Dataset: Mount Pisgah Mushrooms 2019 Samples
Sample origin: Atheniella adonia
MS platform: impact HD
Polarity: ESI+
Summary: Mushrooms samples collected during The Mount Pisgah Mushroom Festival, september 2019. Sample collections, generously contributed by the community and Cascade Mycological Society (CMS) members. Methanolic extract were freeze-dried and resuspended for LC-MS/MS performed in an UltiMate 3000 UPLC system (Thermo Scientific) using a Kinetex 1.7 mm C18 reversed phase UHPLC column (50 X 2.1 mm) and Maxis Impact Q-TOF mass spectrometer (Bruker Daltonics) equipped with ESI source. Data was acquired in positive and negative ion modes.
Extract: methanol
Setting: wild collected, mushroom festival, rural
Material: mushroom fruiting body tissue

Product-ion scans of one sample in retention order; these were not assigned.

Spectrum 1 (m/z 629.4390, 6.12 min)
peak_mz & Relative \\
317.197 & 999 \\
318.201 & 211 \\
319.210 & 61 \\
335.209 & 860 \\
336.212 & 171 \\
531.402 & 49 \\
627.421 & 46 \\
629.439 & 688 \\

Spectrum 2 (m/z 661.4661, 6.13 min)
peak_mz & Relative \\
335.209 & 999 \\
336.212 & 203 \\
349.225 & 367 \\
350.229 & 73 \\
661.466 & 597 \\

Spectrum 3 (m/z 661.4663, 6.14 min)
peak_mz & Relative \\
335.209 & 999 \\
336.212 & 189 \\
349.226 & 335 \\
350.228 & 75 \\
661.466 & 431 \\

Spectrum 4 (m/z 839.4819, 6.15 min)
peak_mz & Relative \\
184.052 & 77 \\
251.111 & 53 \\
269.122 & 38 \\
365.185 & 143 \\
366.187 & 28 \\
383.195 & 69 \\
384.200 & 15 \\
443.235 & 33 \\
479.257 & 178 \\
480.260 & 44 \\
497.270 & 131 \\
498.272 & 35 \\
593.331 & 112 \\
594.334 & 36 \\
611.342 & 74 \\
612.345 & 24 \\
707.399 & 56 \\
708.403 & 22 \\
725.412 & 57 \\
726.416 & 22 \\
837.543 & 17 \\
839.482 & 999 \\

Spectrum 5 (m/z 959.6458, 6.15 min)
peak_mz & Relative \\
177.031 & 216 \\
452.320 & 43 \\
491.310 & 999 \\
492.313 & 328 \\
493.318 & 77 \\
509.320 & 300 \\
510.324 & 95 \\

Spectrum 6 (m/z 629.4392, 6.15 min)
peak_mz & Relative \\
317.198 & 702 \\
318.200 & 132 \\
319.211 & 63 \\
335.209 & 996 \\
336.213 & 193 \\
353.220 & 40 \\
531.402 & 49 \\
627.417 & 52 \\
629.439 & 999 \\

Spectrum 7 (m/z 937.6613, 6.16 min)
peak_mz & Relative \\
137.035 & 141 \\
151.124 & 115 \\
155.047 & 375 \\
187.127 & 72 \\
283.156 & 89 \\
295.158 & 71 \\
295.231 & 98 \\
297.174 & 89 \\
297.245 & 145 \\
323.260 & 58 \\
433.304 & 777 \\
434.308 & 234 \\
451.315 & 999 \\
452.319 & 335 \\
453.323 & 67 \\
465.295 & 106 \\
467.303 & 62 \\
467.349 & 86 \\
469.327 & 203 \\
475.318 & 134 \\
492.315 & 63 \\
935.613 & 58 \\

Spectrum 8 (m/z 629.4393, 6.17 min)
peak_mz & Relative \\
317.197 & 238 \\
318.202 & 45 \\
335.209 & 999 \\
336.212 & 205 \\
629.439 & 852 \\

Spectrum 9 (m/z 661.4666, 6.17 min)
peak_mz & Relative \\
317.198 & 30 \\
335.209 & 606 \\
336.213 & 118 \\
337.220 & 34 \\
349.225 & 233 \\
350.227 & 49 \\
353.220 & 67 \\
367.236 & 715 \\
368.240 & 175 \\
491.310 & 41 \\
658.429 & 45 \\
659.433 & 141 \\
661.465 & 999 \\

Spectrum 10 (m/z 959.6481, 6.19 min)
peak_mz & Relative \\
177.032 & 410 \\
179.047 & 68 \\
184.054 & 63 \\
195.117 & 80 \\
269.162 & 65 \\
335.211 & 82 \\
337.262 & 232 \\
357.186 & 65 \\
433.302 & 76 \\
471.349 & 66 \\
489.298 & 105 \\
489.341 & 88 \\
491.309 & 999 \\
492.316 & 306 \\
493.325 & 772 \\
494.327 & 121 \\
509.324 & 114 \\
647.454 & 125 \\
955.622 & 70 \\
956.605 & 111 \\
957.577 & 154 \\
957.665 & 198 \\

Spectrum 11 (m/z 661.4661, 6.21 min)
peak_mz & Relative \\
317.196 & 34 \\
335.209 & 653 \\
336.213 & 143 \\
341.197 & 27 \\
349.226 & 303 \\
350.227 & 62 \\
353.221 & 58 \\
367.237 & 471 \\
368.239 & 111 \\
491.308 & 74 \\
658.415 & 40 \\
659.432 & 165 \\
661.464 & 999 \\

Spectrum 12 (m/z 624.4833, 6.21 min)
peak_mz & Relative \\
335.209 & 377 \\
477.983 & 49 \\
540.003 & 112 \\
622.029 & 999 \\
